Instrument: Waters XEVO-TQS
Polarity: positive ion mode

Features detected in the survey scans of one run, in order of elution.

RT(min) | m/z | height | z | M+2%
12.87 | 687.267 | 1.4e7 | - | -
12.89 | 326.626 | 1.4e7 | - | -
12.91 | 570.835 | 1.3e7 | - | -
12.98 | 488.005 | 1.3e7 | - | -
13.00 | 457.663 | 2.0e7 | - | -
13.00 | 761.067 | 1.5e7 | - | -
13.02 | 536.461 | 1.3e7 | - | -
13.04 | 305.692 | 1.5e7 | - | -
13.04 | 488.453 | 1.3e7 | - | -
13.07 | 761.003 | 1.6e7 | - | -
13.07 | 267.986 | 1.5e7 | - | -
13.13 | 388.720 | 1.3e7 | - | -
13.14 | 542.670 | 1.5e7 | - | -
13.14 | 401.971 | 1.4e7 | - | -
13.20 | 535.437 | 1.4e7 | - | -
13.20 | 571.283 | 1.3e7 | - | -
13.20 | 513.673 | 1.3e7 | - | -
13.22 | 687.139 | 1.6e7 | - | -
13.22 | 267.986 | 1.4e7 | - | -
13.29 | 516.746 | 1.6e7 | - | -
13.29 | 834.354 | 1.5e7 | - | -
13.29 | 325.985 | 1.3e7 | - | -
13.31 | 760.939 | 1.4e7 | - | -
13.31 | 569.939 | 1.4e7 | - | -
13.36 | 268.434 | 1.6e7 | - | -
13.36 | 760.875 | 1.5e7 | - | -
13.36 | 570.771 | 1.4e7 | - | -
13.38 | 388.720 | 1.3e7 | - | -
13.42 | 326.049 | 1.5e7 | - | -
13.47 | 834.418 | 1.3e7 | - | -
13.49 | 180.791 | 1.7e7 | - | -
13.49 | 457.663 | 1.5e7 | - | -
13.49 | 687.203 | 1.4e7 | - | -
13.51 | 834.290 | 1.7e7 | - | -
13.53 | 485.700 | 1.4e7 | - | -
13.54 | 541.902 | 1.6e7 | - | -
13.56 | 267.922 | 1.3e7 | - | -
13.60 | 834.354 | 1.4e7 | - | -
13.60 | 536.397 | 1.3e7 | - | -
13.60 | 362.794 | 1.3e7 | - | -
13.64 | 488.261 | 1.3e7 | - | -
13.67 | 488.005 | 1.3e7 | - | -
13.69 | 268.498 | 1.4e7 | - | -
13.69 | 761.067 | 1.4e7 | - | -
13.71 | 535.437 | 1.2e7 | - | -
13.73 | 388.720 | 1.4e7 | - | -
13.73 | 571.347 | 1.3e7 | - | -
13.76 | 401.971 | 1.5e7 | - | -
13.76 | 485.700 | 1.5e7 | - | -
13.80 | 180.727 | 1.7e7 | - | -
13.80 | 181.239 | 1.6e7 | - | -
13.82 | 570.771 | 1.5e7 | - | -
13.82 | 834.418 | 1.3e7 | - | -
13.85 | 487.941 | 1.4e7 | - | -
13.87 | 267.922 | 1.4e7 | - | -
13.87 | 488.069 | 1.3e7 | - | -
13.87 | 488.133 | 1.3e7 | - | -
13.87 | 348.967 | 1.2e7 | - | -
13.89 | 326.626 | 1.4e7 | - | -
13.93 | 326.049 | 1.5e7 | - | -
13.93 | 834.354 | 1.5e7 | - | -
13.96 | 488.005 | 1.4e7 | - | -
13.98 | 331.555 | 1.7e7 | - | -
13.98 | 362.794 | 1.4e7 | - | -
13.98 | 349.095 | 1.3e7 | - | -
14.02 | 488.325 | 1.4e7 | - | -
14.05 | 536.397 | 1.4e7 | - | -
14.13 | 687.139 | 1.5e7 | - | -
14.13 | 569.939 | 1.3e7 | - | -
14.15 | 268.434 | 1.6e7 | - | -
14.15 | 542.670 | 1.4e7 | - | -
14.16 | 305.692 | 1.5e7 | - | -
14.16 | 349.223 | 1.3e7 | - | -
14.18 | 457.663 | 1.7e7 | - | -
14.18 | 402.548 | 1.4e7 | - | -
14.20 | 488.261 | 1.4e7 | - | -
14.25 | 485.700 | 1.7e7 | - | -
14.29 | 180.663 | 1.2e7 | - | -
14.35 | 487.941 | 1.8e7 | - | -
14.35 | 267.986 | 1.5e7 | - | -
14.35 | 488.005 | 1.4e7 | - | -
14.38 | 326.561 | 1.7e7 | - | -
14.42 | 401.971 | 1.6e7 | - | -
14.42 | 331.555 | 1.5e7 | - | -
14.44 | 268.498 | 1.5e7 | - | -
14.49 | 516.746 | 1.5e7 | - | -
14.49 | 388.720 | 1.3e7 | - | -
14.55 | 326.049 | 1.5e7 | - | -
14.55 | 325.985 | 1.4e7 | - | -
14.55 | 761.131 | 1.4e7 | - | -
14.56 | 687.139 | 1.5e7 | - | -
14.58 | 349.031 | 1.4e7 | - | -
14.58 | 834.354 | 1.3e7 | - | -
14.62 | 362.794 | 1.7e7 | - | -
14.64 | 267.922 | 1.5e7 | - | -
14.66 | 569.939 | 1.4e7 | - | -
14.69 | 542.670 | 1.3e7 | - | -
14.71 | 349.159 | 1.3e7 | - | -
14.75 | 488.069 | 1.5e7 | - | -
14.75 | 687.203 | 1.3e7 | - | -
14.82 | 457.663 | 1.4e7 | - | -
14.84 | 349.287 | 1.4e7 | - | -
14.84 | 305.692 | 1.4e7 | - | -
14.86 | 267.858 | 1.2e7 | - | -
